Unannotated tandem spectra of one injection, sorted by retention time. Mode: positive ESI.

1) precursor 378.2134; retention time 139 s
97.0649 | 64 / 99.1383 | 66 / 101.0427 | 38 / 103.0358 | 24 / 109.1218 | 19 / 111.0982 | 35 / 113.1462 | 42 / 115.0932 | 55 / 123.1477 | 40 / 133.1552 | 22 / 141.0215 | 40 / 157.1391 | 87 / 159.1266 | 23 / 171.2032 | 25 / 236.7414 | 65 / 248.1470 | 34 / 251.0979 | 22 / 252.1502 | 21 / 258.8488 | 40 / 265.2708 | 38 / 273.0021 | 27 / 273.7789 | 80 / 294.9323 | 30 / 301.0776 | 26 / 315.2362 | 54 / 316.8007 | 77 / 318.1273 | 54 / 326.9284 | 25 / 333.3143 | 44 / 343.2981 | 65 / 354.8517 | 206 / 355.9819 | 26 / 359.2652 | 34 / 360.3516 | 181 / 361.1822 | 238 / 369.4084 | 999

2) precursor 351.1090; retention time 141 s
157.1419 | 55 / 159.1057 | 26 / 179.1190 | 28 / 181.1405 | 81 / 197.1314 | 63 / 203.1795 | 31 / 211.2091 | 29 / 213.0029 | 22 / 223.2443 | 108 / 225.1776 | 33 / 233.2798 | 49 / 237.2778 | 75 / 239.2305 | 25 / 245.2047 | 107 / 247.2456 | 33 / 250.7596 | 29 / 263.2928 | 62 / 272.1562 | 27 / 275.2036 | 52 / 289.2127 | 100 / 290.1039 | 40 / 291.1952 | 199 / 293.1206 | 197 / 295.1884 | 62 / 297.1904 | 91 / 303.1434 | 26 / 305.3006 | 187 / 309.2292 | 75 / 315.3266 | 69 / 318.8554 | 53 / 323.1896 | 34 / 325.3127 | 40 / 331.2542 | 24 / 332.3491 | 50 / 333.3427 | 999 / 334.3624 | 21

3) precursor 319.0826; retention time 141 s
97.1103 | 87 / 99.0499 | 114 / 100.0766 | 28 / 101.0702 | 25 / 121.1079 | 35 / 133.1385 | 45 / 149.0941 | 28 / 151.1492 | 63 / 155.1685 | 35 / 158.1845 | 98 / 163.1642 | 35 / 165.0665 | 35 / 167.1816 | 26 / 169.0322 | 126 / 199.0831 | 59 / 203.1985 | 38 / 207.1964 | 26 / 211.2171 | 27 / 215.1398 | 28 / 216.1273 | 36 / 241.0123 | 23 / 255.2008 | 96 / 256.2496 | 58 / 259.2850 | 65 / 261.2679 | 109 / 265.8784 | 80 / 269.2123 | 40 / 273.2007 | 149 / 277.1162 | 68 / 284.2735 | 47 / 287.0566 | 47 / 296.2580 | 25 / 300.2033 | 131 / 301.2531 | 999 / 302.2027 | 921

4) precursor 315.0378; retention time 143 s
109.0666 | 14 / 115.1267 | 10 / 141.1544 | 16 / 187.1629 | 24 / 199.0970 | 12 / 215.2081 | 26 / 219.1796 | 37 / 227.1418 | 26 / 235.2744 | 15 / 237.1000 | 24 / 242.2801 | 15 / 251.0683 | 11 / 254.2279 | 15 / 255.1363 | 51 / 257.1565 | 24 / 267.1326 | 11 / 269.2439 | 33 / 271.1605 | 14 / 279.2684 | 20 / 283.0083 | 999 / 284.0564 | 21 / 287.2078 | 89 / 297.1606 | 318 / 298.1753 | 64 / 300.1175 | 22

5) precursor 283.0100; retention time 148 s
89.0490 | 554 / 123.0883 | 31 / 125.0544 | 11 / 133.0692 | 972 / 151.0951 | 10 / 155.1469 | 11 / 169.0862 | 20 / 177.0860 | 999 / 183.1507 | 15 / 185.1251 | 11 / 195.1863 | 225 / 209.2245 | 13 / 219.2083 | 12 / 221.0858 | 121 / 223.2367 | 20 / 225.1738 | 38 / 237.1648 | 43 / 239.1447 | 158 / 241.0519 | 27 / 247.2776 | 44 / 249.0304 | 13 / 255.2381 | 29 / 265.1071 | 330

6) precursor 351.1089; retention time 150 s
103.1234 | 46 / 122.1602 | 45 / 123.1626 | 224 / 125.1160 | 79 / 133.1002 | 96 / 139.1735 | 63 / 146.9200 | 68 / 171.1785 | 77 / 175.1888 | 56 / 181.1350 | 66 / 188.1999 | 77 / 195.1933 | 98 / 196.2403 | 40 / 203.0661 | 39 / 209.2660 | 118 / 210.2581 | 115 / 213.0067 | 52 / 219.2554 | 38 / 222.1893 | 57 / 223.1037 | 110 / 229.2297 | 48 / 237.0822 | 262 / 249.0612 | 66 / 251.2287 | 265 / 254.7792 | 81 / 263.1425 | 128 / 277.1269 | 50 / 291.2845 | 214 / 293.2115 | 398 / 300.9619 | 43 / 305.2908 | 196 / 309.1306 | 59 / 315.3127 | 129 / 319.2195 | 201 / 323.2910 | 46 / 333.3328 | 999

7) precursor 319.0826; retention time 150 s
97.1322 | 112 / 98.0580 | 59 / 99.1014 | 202 / 101.0955 | 112 / 102.1332 | 43 / 109.1006 | 58 / 115.1528 | 42 / 116.0141 | 40 / 157.1087 | 287 / 158.1793 | 319 / 167.1654 | 51 / 169.0829 | 43 / 170.1519 | 97 / 193.0633 | 64 / 199.2422 | 261 / 200.2553 | 67 / 204.0658 | 48 / 205.1758 | 93 / 209.1875 | 40 / 219.1529 | 93 / 223.2209 | 58 / 231.0630 | 55 / 243.8840 | 284 / 244.9799 | 101 / 259.1784 | 174 / 261.2120 | 140 / 266.2045 | 58 / 273.2292 | 63 / 277.1655 | 173 / 283.2791 | 163 / 284.2260 | 160 / 287.2507 | 44 / 289.2528 | 37 / 291.1931 | 96 / 301.1061 | 999 / 302.1590 | 802

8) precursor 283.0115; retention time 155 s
88.0373 | 11 / 89.0980 | 396 / 105.1302 | 24 / 121.1260 | 16 / 123.0826 | 40 / 125.1144 | 18 / 131.0844 | 23 / 133.0568 | 999 / 137.1130 | 20 / 151.1012 | 24 / 153.0752 | 28 / 177.1591 | 888 / 195.1161 | 129 / 198.9095 | 15 / 209.1889 | 85 / 221.2690 | 150 / 236.2957 | 16 / 237.2282 | 51 / 239.1357 | 88 / 241.1822 | 11 / 251.1689 | 25 / 265.2863 | 392

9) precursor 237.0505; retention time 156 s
68.9989 | 13 / 83.1184 | 15 / 97.0950 | 17 / 104.0895 | 65 / 113.1229 | 33 / 119.0144 | 175 / 122.9813 | 185 / 125.0486 | 30 / 131.0965 | 14 / 133.0845 | 17 / 135.1766 | 14 / 137.0660 | 80 / 141.0405 | 34 / 149.1679 | 31 / 151.1216 | 20 / 153.2025 | 18 / 155.0226 | 21 / 159.0825 | 27 / 163.0753 | 51 / 164.1116 | 11 / 165.1862 | 28 / 167.0713 | 16 / 170.9854 | 23 / 177.2250 | 180 / 179.1324 | 252 / 191.1302 | 124 / 193.1513 | 23 / 195.1455 | 56 / 201.1265 | 60 / 205.0009 | 596 / 218.2510 | 85 / 219.1125 | 999 / 219.8344 | 19

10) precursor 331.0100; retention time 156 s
135.0597 | 13 / 175.0793 | 23 / 181.1377 | 23 / 185.1354 | 15 / 187.2197 | 13 / 203.1519 | 33 / 205.1122 | 15 / 209.1479 | 15 / 217.0422 | 12 / 231.0530 | 22 / 235.1289 | 26 / 243.1082 | 15 / 245.1310 | 13 / 247.1474 | 13 / 248.0207 | 70 / 248.9923 | 294 / 253.0912 | 127 / 254.9188 | 29 / 256.2125 | 15 / 259.1321 | 15 / 263.1255 | 194 / 264.0182 | 23 / 267.2332 | 16 / 269.2535 | 14 / 270.2610 | 12 / 271.0937 | 85 / 273.1304 | 36 / 281.1284 | 23 / 285.1750 | 13 / 287.1667 | 23 / 295.1437 | 27 / 298.9372 | 999 / 300.0322 | 15 / 312.2286 | 27 / 313.1711 | 180 / 314.1287 | 30

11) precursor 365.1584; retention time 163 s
122.9774 | 17 / 137.1193 | 16 / 165.1014 | 8 / 169.0962 | 9 / 179.1800 | 8 / 181.0143 | 8 / 193.1086 | 36 / 195.2224 | 11 / 207.1349 | 18 / 209.0884 | 12 / 221.1059 | 9 / 223.0923 | 12 / 235.2025 | 24 / 237.1514 | 12 / 245.1351 | 9 / 247.0950 | 33 / 249.1506 | 12 / 251.0762 | 78 / 263.1013 | 17 / 265.1125 | 60 / 275.1966 | 9 / 277.1417 | 56 / 283.0668 | 47 / 291.1633 | 22 / 293.1651 | 13 / 303.2559 | 17 / 304.2103 | 8 / 305.1252 | 121 / 307.1074 | 38 / 319.2334 | 26 / 321.2034 | 19 / 329.2787 | 10 / 333.2091 | 20 / 347.1901 | 109 / 348.1492 | 10 / 365.1601 | 999

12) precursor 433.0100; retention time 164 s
98.9843 | 18 / 104.9925 | 502 / 123.0420 | 10 / 128.9537 | 23 / 131.0701 | 14 / 133.0865 | 258 / 147.0036 | 10 / 177.1129 | 89 / 186.9144 | 17 / 186.9961 | 999 / 213.0541 | 12 / 221.1388 | 11 / 227.0667 | 11 / 268.9166 | 81 / 268.9994 | 146 / 271.0959 | 22 / 285.1127 | 16 / 301.1068 | 11 / 345.1333 | 35 / 371.2284 | 14 / 415.2557 | 69

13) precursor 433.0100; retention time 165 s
186.9416 | 19 / 213.0236 | 12 / 227.0553 | 15 / 268.9582 | 934 / 271.1152 | 22 / 285.0965 | 25 / 287.1194 | 14 / 301.2163 | 11 / 303.0947 | 13 / 320.9556 | 11 / 333.2144 | 11 / 343.2028 | 11 / 344.1271 | 11 / 345.1118 | 56 / 350.9752 | 187 / 359.1482 | 14 / 373.1212 | 45 / 375.1429 | 17 / 389.0975 | 11 / 397.1997 | 13 / 415.2198 | 999 / 416.2208 | 320 / 424.2812 | 10

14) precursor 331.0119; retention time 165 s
104.9923 | 55 / 132.9876 | 17 / 151.0523 | 40 / 173.0182 | 16 / 175.0340 | 18 / 196.1340 | 15 / 203.1077 | 128 / 217.0786 | 19 / 235.1093 | 38 / 253.1190 | 38 / 271.0937 | 29 / 273.1093 | 26 / 282.9760 | 16 / 285.1859 | 22 / 287.1286 | 15 / 331.0122 | 999

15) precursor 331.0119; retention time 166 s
103.1061 | 37 / 155.1113 | 41 / 169.1012 | 44 / 171.1840 | 47 / 175.1018 | 40 / 187.1232 | 38 / 197.0841 | 68 / 198.0649 | 41 / 203.1145 | 527 / 217.1615 | 57 / 229.1324 | 41 / 231.1670 | 62 / 234.9924 | 60 / 242.9741 | 61 / 248.1112 | 41 / 249.0210 | 265 / 253.1188 | 432 / 254.3071 | 38 / 255.1243 | 64 / 256.0539 | 120 / 257.1295 | 61 / 263.1572 | 153 / 264.1070 | 60 / 267.2054 | 46 / 270.1266 | 55 / 271.1303 | 189 / 273.1229 | 109 / 275.1044 | 37 / 281.1361 | 69 / 285.2144 | 134 / 287.1248 | 71 / 289.2672 | 59 / 295.2127 | 71 / 298.9234 | 999 / 313.0837 | 655 / 314.1310 | 108

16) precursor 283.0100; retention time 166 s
133.0865 | 14 / 195.1003 | 6 / 209.0792 | 14 / 283.0118 | 999

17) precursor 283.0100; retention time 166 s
89.1012 | 332 / 111.0767 | 33 / 113.1235 | 29 / 123.1069 | 199 / 133.0652 | 679 / 135.1659 | 42 / 153.0797 | 46 / 155.1189 | 56 / 163.0730 | 30 / 165.1708 | 37 / 167.1417 | 50 / 169.1489 | 50 / 177.1813 | 685 / 179.1942 | 89 / 181.1677 | 47 / 183.1705 | 44 / 185.1538 | 50 / 191.2451 | 43 / 195.2393 | 401 / 200.9711 | 44 / 205.1315 | 77 / 209.0298 | 550 / 211.2115 | 51 / 219.2243 | 33 / 221.1927 | 92 / 222.2712 | 45 / 223.1770 | 168 / 225.0839 | 264 / 229.1643 | 28 / 237.2424 | 141 / 239.1252 | 165 / 241.0653 | 62 / 247.1897 | 117 / 251.2178 | 105 / 255.2592 | 63 / 265.1516 | 999

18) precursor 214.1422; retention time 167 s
108.0307 | 61 / 122.0074 | 41 / 125.0746 | 206 / 131.0952 | 38 / 142.1856 | 143 / 149.1688 | 26 / 150.1711 | 133 / 152.1308 | 49 / 154.0363 | 209 / 156.1082 | 261 / 157.1373 | 132 / 165.1708 | 89 / 167.1149 | 62 / 178.2201 | 246 / 179.1507 | 205 / 182.1076 | 104 / 186.2011 | 67 / 195.2384 | 49 / 196.1917 | 999 / 197.2034 | 657

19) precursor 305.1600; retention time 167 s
123.1042 | 52 / 133.0709 | 71 / 137.0574 | 71 / 141.0150 | 52 / 161.0643 | 60 / 173.1922 | 34 / 175.0631 | 80 / 177.1256 | 40 / 179.0370 | 52 / 189.0986 | 56 / 191.0577 | 281 / 193.1092 | 43 / 194.9210 | 37 / 201.1636 | 58 / 203.1649 | 54 / 205.0411 | 111 / 208.9848 | 52 / 217.1809 | 100 / 221.1651 | 48 / 223.0192 | 148 / 226.9730 | 352 / 231.0624 | 82 / 233.1204 | 89 / 243.2018 | 51 / 245.1299 | 400 / 247.2127 | 128 / 249.1919 | 49 / 257.1641 | 37 / 259.2051 | 177 / 261.1994 | 135 / 263.0645 | 86 / 269.1492 | 151 / 273.0776 | 213 / 277.1861 | 88 / 287.1578 | 999 / 288.2134 | 198

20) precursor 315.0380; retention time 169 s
99.1048 | 23 / 101.0713 | 26 / 123.0207 | 35 / 135.1020 | 21 / 137.0462 | 31 / 165.1153 | 20 / 167.0729 | 35 / 169.1775 | 26 / 173.1274 | 23 / 181.2310 | 47 / 183.1581 | 80 / 185.1686 | 47 / 186.0512 | 43 / 189.0761 | 19 / 211.0607 | 79 / 215.1730 | 27 / 219.0099 | 33 / 225.0025 | 33 / 227.0662 | 192 / 233.0834 | 155 / 237.2940 | 19 / 240.0791 | 27 / 241.0943 | 65 / 251.1385 | 19 / 255.0295 | 206 / 257.1051 | 48 / 269.1984 | 122 / 271.0788 | 39 / 273.1691 | 39 / 279.1882 | 44 / 283.0038 | 999 / 284.0033 | 19 / 287.2597 | 85 / 296.3438 | 32 / 297.1809 | 442 / 298.1859 | 109

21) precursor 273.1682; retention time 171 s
107.0216 | 5 / 125.0986 | 6 / 127.0422 | 10 / 133.0542 | 7 / 147.1208 | 7 / 155.0100 | 6 / 161.0820 | 17 / 167.2076 | 7 / 169.1404 | 16 / 171.1590 | 9 / 177.1602 | 8 / 181.1468 | 6 / 185.2086 | 10 / 187.1235 | 12 / 189.2006 | 6 / 190.9731 | 43 / 193.1246 | 6 / 197.1534 | 7 / 199.1554 | 9 / 207.2064 | 5 / 209.1360 | 6 / 213.0984 | 62 / 215.1003 | 30 / 217.1094 | 7 / 227.1823 | 37 / 229.1805 | 23 / 231.2048 | 19 / 236.8875 | 9 / 241.1531 | 28 / 243.2130 | 6 / 245.1310 | 25 / 255.1357 | 137 / 256.0684 | 139 / 273.1694 | 999

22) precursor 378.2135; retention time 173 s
97.0594 | 297 / 99.1118 | 396 / 101.0525 | 150 / 109.1096 | 121 / 111.0528 | 253 / 113.1066 | 236 / 115.0645 | 351 / 123.0925 | 227 / 125.1320 | 74 / 131.1213 | 79 / 137.1560 | 124 / 141.1448 | 196 / 142.0831 | 72 / 155.1424 | 163 / 157.1361 | 497 / 159.0440 | 92 / 171.1949 | 71 / 191.2287 | 70 / 202.9677 | 71 / 248.2303 | 301 / 289.1675 | 138 / 290.1249 | 179 / 301.2796 | 84 / 304.3194 | 70 / 311.3084 | 105 / 315.2141 | 111 / 318.2140 | 169 / 320.2325 | 96 / 333.2636 | 107 / 334.0674 | 79 / 336.3190 | 66 / 343.1811 | 307 / 346.2314 | 179 / 359.2703 | 100 / 360.2702 | 655 / 361.2604 | 999

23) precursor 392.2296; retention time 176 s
97.1324 | 229 / 99.0314 | 227 / 101.0958 | 78 / 109.1050 | 70 / 111.1457 | 82 / 113.0472 | 257 / 115.0793 | 129 / 123.1651 | 122 / 125.1360 | 75 / 127.1272 | 69 / 131.0669 | 41 / 139.1174 | 57 / 149.1401 | 76 / 157.0849 | 176 / 165.1072 | 44 / 169.1871 | 105 / 171.1488 | 117 / 183.1747 | 43 / 195.2115 | 50 / 234.9657 | 37 / 262.1889 | 47 / 280.2238 | 54 / 304.2056 | 48 / 315.2376 | 51 / 317.2157 | 40 / 329.2802 | 158 / 332.2704 | 70 / 341.3698 | 75 / 346.3238 | 40 / 347.1702 | 96 / 356.3618 | 62 / 357.1994 | 303 / 373.4055 | 90 / 374.4244 | 552 / 375.1896 | 999 / 383.4388 | 82

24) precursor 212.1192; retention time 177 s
72.0576 | 17 / 94.0843 | 13 / 97.1003 | 31 / 107.1016 | 17 / 108.1328 | 41 / 111.0073 | 12 / 113.0551 | 19 / 119.1088 | 38 / 122.9854 | 17 / 137.0743 | 14 / 138.0748 | 54 / 147.0883 | 78 / 148.1918 | 311 / 150.1604 | 13 / 151.1087 | 42 / 152.2000 | 117 / 153.0800 | 140 / 154.0667 | 111 / 156.1549 | 22 / 157.1588 | 22 / 159.0993 | 34 / 166.1870 | 93 / 169.1083 | 59 / 170.1395 | 86 / 171.0173 | 68 / 175.1266 | 23 / 176.1049 | 99 / 177.1472 | 123 / 180.1282 | 60 / 183.1804 | 18 / 184.1870 | 85 / 193.1978 | 100 / 194.1439 | 999 / 195.1681 | 315 / 195.8479 | 21 / 212.1229 | 231

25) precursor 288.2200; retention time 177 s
85.0204 | 242 / 88.0751 | 15 / 109.1361 | 17 / 113.1367 | 16 / 123.0669 | 33 / 125.1522 | 16 / 127.0881 | 66 / 137.1510 | 11 / 141.1504 | 12 / 144.1748 | 17 / 153.1721 | 21 / 165.2117 | 12 / 184.2142 | 14 / 193.0466 | 11 / 211.0793 | 16 / 225.1463 | 32 / 227.2487 | 55 / 229.1341 | 999 / 230.1967 | 12 / 243.1941 | 27 / 253.0576 | 75 / 256.1793 | 11 / 269.1222 | 13 / 270.2318 | 255 / 271.1134 | 450

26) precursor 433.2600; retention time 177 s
97.0647 | 446 / 98.9839 | 865 / 99.0441 | 414 / 109.0653 | 370 / 111.0808 | 478 / 113.0602 | 999 / 123.0426 | 383 / 123.0804 | 836 / 164.0900 | 302 / 197.0804 | 417 / 197.1826 | 369 / 297.0330 | 304 / 373.1679 | 416 / 377.0964 | 399

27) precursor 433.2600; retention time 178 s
98.9666 | 56 / 113.0826 | 33 / 127.1109 | 32 / 197.1684 | 30 / 209.1964 | 34 / 227.1486 | 36 / 243.0061 | 37 / 275.1555 | 53 / 279.2160 | 29 / 287.2785 | 38 / 302.3040 | 28 / 303.1475 | 78 / 313.1601 | 33 / 319.2073 | 34 / 321.0864 | 50 / 333.4033 | 52 / 341.1625 | 39 / 345.2375 | 127 / 356.3378 | 41 / 359.2356 | 35 / 370.3200 | 39 / 373.1159 | 162 / 375.2749 | 145 / 377.2063 | 55 / 382.0633 | 59 / 387.2158 | 84 / 388.2348 | 77 / 389.2910 | 40 / 397.2577 | 62 / 398.1998 | 157 / 401.3035 | 42 / 405.0789 | 32 / 414.3036 | 67 / 415.2993 | 999 / 416.2018 | 820 / 424.9461 | 41

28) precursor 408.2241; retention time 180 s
97.0541 | 454 / 99.0506 | 281 / 101.0536 | 206 / 109.0802 | 217 / 111.1047 | 184 / 113.1244 | 521 / 115.0285 | 367 / 123.0654 | 236 / 125.1548 | 161 / 127.1278 | 116 / 131.0983 | 158 / 137.0331 | 87 / 140.9452 | 100 / 143.0785 | 109 / 155.1878 | 127 / 157.0638 | 246 / 169.0361 | 298 / 171.0726 | 198 / 179.0250 | 99 / 215.1351 | 94 / 257.1123 | 101 / 278.1412 | 190 / 293.2257 | 141 / 319.2137 | 194 / 345.2083 | 90 / 347.0778 | 159 / 348.2287 | 131 / 349.2483 | 163 / 357.1071 | 244 / 362.3311 | 92 / 363.2464 | 161 / 373.2509 | 233 / 389.2527 | 490 / 390.2670 | 999 / 391.1852 | 789 / 399.7957 | 122

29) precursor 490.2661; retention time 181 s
195.1687 | 58 / 213.0462 | 57 / 253.0488 | 58 / 279.3017 | 55 / 285.2073 | 82 / 286.2344 | 64 / 287.1937 | 101 / 301.1662 | 49 / 303.1094 | 63 / 305.2697 | 70 / 307.1696 | 76 / 319.2314 | 50 / 333.2535 | 65 / 337.1856 | 57 / 359.2917 | 53 / 361.2319 | 128 / 371.2863 | 69 / 377.2430 | 80 / 387.2478 | 65 / 391.1922 | 77 / 393.1249 | 66 / 403.2661 | 202 / 414.4331 | 73 / 417.3243 | 63 / 428.2018 | 72 / 429.3899 | 75 / 431.2957 | 229 / 433.3120 | 119 / 435.1523 | 84 / 445.2808 | 136 / 447.3721 | 110 / 455.1775 | 118 / 456.2423 | 300 / 459.3304 | 149 / 473.1819 | 999 / 474.2627 | 555

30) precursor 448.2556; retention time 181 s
97.0391 | 101 / 99.0603 | 172 / 101.0852 | 60 / 109.0881 | 102 / 111.0324 | 99 / 113.0259 | 141 / 115.0699 | 112 / 123.0765 | 184 / 125.1133 | 52 / 127.0560 | 46 / 137.1319 | 58 / 139.1590 | 63 / 141.1493 | 125 / 153.0771 | 76 / 157.0970 | 162 / 167.1512 | 51 / 169.1134 | 210 / 204.1010 | 81 / 227.2140 | 58 / 243.1571 | 55 / 301.2114 | 68 / 318.1965 | 327 / 325.2243 | 47 / 371.3347 | 121 / 373.2705 | 64 / 381.3251 | 63 / 385.1490 | 175 / 388.3090 | 59 / 395.3272 | 70 / 397.2708 | 80 / 403.2644 | 132 / 412.3749 | 82 / 413.2066 | 387 / 429.3862 | 75 / 430.3401 | 371 / 431.2096 | 999

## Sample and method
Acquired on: LTQ Velos ETD
Run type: pooled QC
Method: LC-MS/MS lipidomics positive mode
Title: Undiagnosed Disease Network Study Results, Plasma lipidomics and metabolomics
